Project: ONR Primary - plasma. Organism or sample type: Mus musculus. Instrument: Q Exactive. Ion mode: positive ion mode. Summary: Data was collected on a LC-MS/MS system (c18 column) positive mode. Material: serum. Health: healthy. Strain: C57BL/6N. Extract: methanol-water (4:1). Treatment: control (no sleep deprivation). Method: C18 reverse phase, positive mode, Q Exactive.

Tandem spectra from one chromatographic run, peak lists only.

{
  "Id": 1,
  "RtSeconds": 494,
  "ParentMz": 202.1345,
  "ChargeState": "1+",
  "mz": [70.942, 78.930, 111.968, 119.957, 129.979, 137.967, 152.994, 160.983, 161.082, 202.134],
  "rel": [4, 5, 100, 76, 27, 16, 30, 16, 5, 32]
}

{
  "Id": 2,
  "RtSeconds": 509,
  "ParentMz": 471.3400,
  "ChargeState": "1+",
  "mz": [57.034, 57.070, 68.039, 71.086, 75.044, 81.070, 113.060, 152.926, 187.096, 258.892, 267.270, 303.033, 305.173, 446.018, 471.346],
  "rel": [12, 6, 5, 8, 11, 9, 8, 6, 12, 5, 6, 7, 6, 7, 100]
}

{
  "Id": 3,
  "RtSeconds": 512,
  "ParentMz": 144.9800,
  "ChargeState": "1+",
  "mz": [62.929, 103.955, 121.966, 144.982],
  "rel": [23, 23, 100, 14]
}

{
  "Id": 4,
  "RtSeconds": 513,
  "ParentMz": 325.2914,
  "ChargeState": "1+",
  "mz": [75.026, 93.037, 107.052, 116.053, 233.899, 261.894, 284.295, 325.292],
  "rel": [59, 100, 8, 36, 6, 9, 15, 40]
}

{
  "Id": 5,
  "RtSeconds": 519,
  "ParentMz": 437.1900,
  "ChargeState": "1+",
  "mz": [51.938, 57.070, 58.912, 69.070, 71.086, 81.070, 85.101, 89.059, 109.101, 352.093, 437.191],
  "rel": [5, 16, 6, 6, 8, 10, 10, 16, 10, 7, 100]
}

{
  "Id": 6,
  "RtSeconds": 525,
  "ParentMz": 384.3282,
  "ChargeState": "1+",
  "mz": [57.070, 61.014, 80.948, 92.053, 129.894, 192.887, 233.992, 337.896, 384.329],
  "rel": [2, 1, 4, 15, 2, 2, 2, 3, 100]
}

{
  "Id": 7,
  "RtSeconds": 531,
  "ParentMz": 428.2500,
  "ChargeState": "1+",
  "mz": [103.956, 121.966, 144.982, 162.969, 162.981, 205.028, 219.044, 233.059, 287.178],
  "rel": [19, 100, 91, 12, 5, 15, 6, 4, 6]
}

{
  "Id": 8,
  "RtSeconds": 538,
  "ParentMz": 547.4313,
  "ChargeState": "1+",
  "mz": [74.077, 89.060, 95.085, 154.177, 512.182, 547.434],
  "rel": [5, 7, 9, 7, 7, 100]
}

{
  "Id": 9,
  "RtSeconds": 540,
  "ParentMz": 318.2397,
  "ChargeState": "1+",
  "mz": [95.086, 106.065, 135.926, 199.883, 253.863, 254.843, 271.871, 276.878, 318.241],
  "rel": [9, 6, 6, 6, 21, 9, 6, 7, 100]
}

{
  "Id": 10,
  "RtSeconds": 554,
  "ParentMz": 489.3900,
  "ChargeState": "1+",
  "mz": [57.070, 81.070, 95.086, 137.133, 175.899, 177.839, 178.080, 187.960, 250.877, 254.905, 321.125, 489.392],
  "rel": [7, 8, 12, 8, 6, 6, 6, 6, 5, 6, 11, 100]
}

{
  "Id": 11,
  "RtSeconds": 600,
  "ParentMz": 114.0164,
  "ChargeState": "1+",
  "mz": [55.055, 67.009, 72.081, 74.097, 75.899, 86.071, 90.001, 91.000, 91.057, 99.005],
  "rel": [44, 54, 60, 100, 56, 65, 94, 51, 68, 58]
}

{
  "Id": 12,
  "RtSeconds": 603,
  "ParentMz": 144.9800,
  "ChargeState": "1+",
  "mz": [62.929, 103.956, 121.966, 144.982],
  "rel": [23, 17, 100, 17]
}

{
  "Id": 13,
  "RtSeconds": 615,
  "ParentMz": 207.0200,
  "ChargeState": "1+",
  "mz": [115.964, 116.973, 133.975, 156.991, 165.991, 184.002, 207.018],
  "rel": [100, 4, 22, 21, 7, 9, 6]
}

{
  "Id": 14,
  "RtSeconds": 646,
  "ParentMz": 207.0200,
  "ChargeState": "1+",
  "mz": [115.964, 116.973, 133.975, 156.991, 165.991, 184.001, 207.018],
  "rel": [100, 5, 22, 22, 7, 10, 6]
}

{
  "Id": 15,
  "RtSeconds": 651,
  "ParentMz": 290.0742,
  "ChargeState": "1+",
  "mz": [89.963, 105.137, 125.998, 139.922, 150.992, 166.968, 190.790, 265.043, 267.059, 290.075],
  "rel": [5, 6, 23, 6, 9, 7, 6, 10, 100, 50]
}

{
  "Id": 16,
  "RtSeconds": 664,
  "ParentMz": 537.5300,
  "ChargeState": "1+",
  "mz": [115.964, 117.959, 281.295, 282.279, 299.305],
  "rel": [4, 9, 27, 100, 18]
}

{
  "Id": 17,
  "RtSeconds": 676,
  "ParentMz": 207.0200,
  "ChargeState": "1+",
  "mz": [115.964, 116.972, 133.975, 156.991, 165.991, 184.001, 207.017],
  "rel": [100, 5, 21, 19, 6, 10, 5]
}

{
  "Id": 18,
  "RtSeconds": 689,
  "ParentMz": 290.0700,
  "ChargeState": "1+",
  "mz": [121.912, 121.966, 139.922, 150.992, 163.018, 166.970, 244.905, 265.042, 267.059],
  "rel": [4, 4, 6, 5, 7, 5, 7, 19, 100]
}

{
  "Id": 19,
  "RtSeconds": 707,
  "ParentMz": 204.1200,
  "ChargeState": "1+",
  "mz": [62.929, 103.956, 113.964, 121.966, 139.977, 144.982, 162.993, 181.003, 190.999],
  "rel": [8, 16, 5, 100, 16, 34, 30, 64, 6]
}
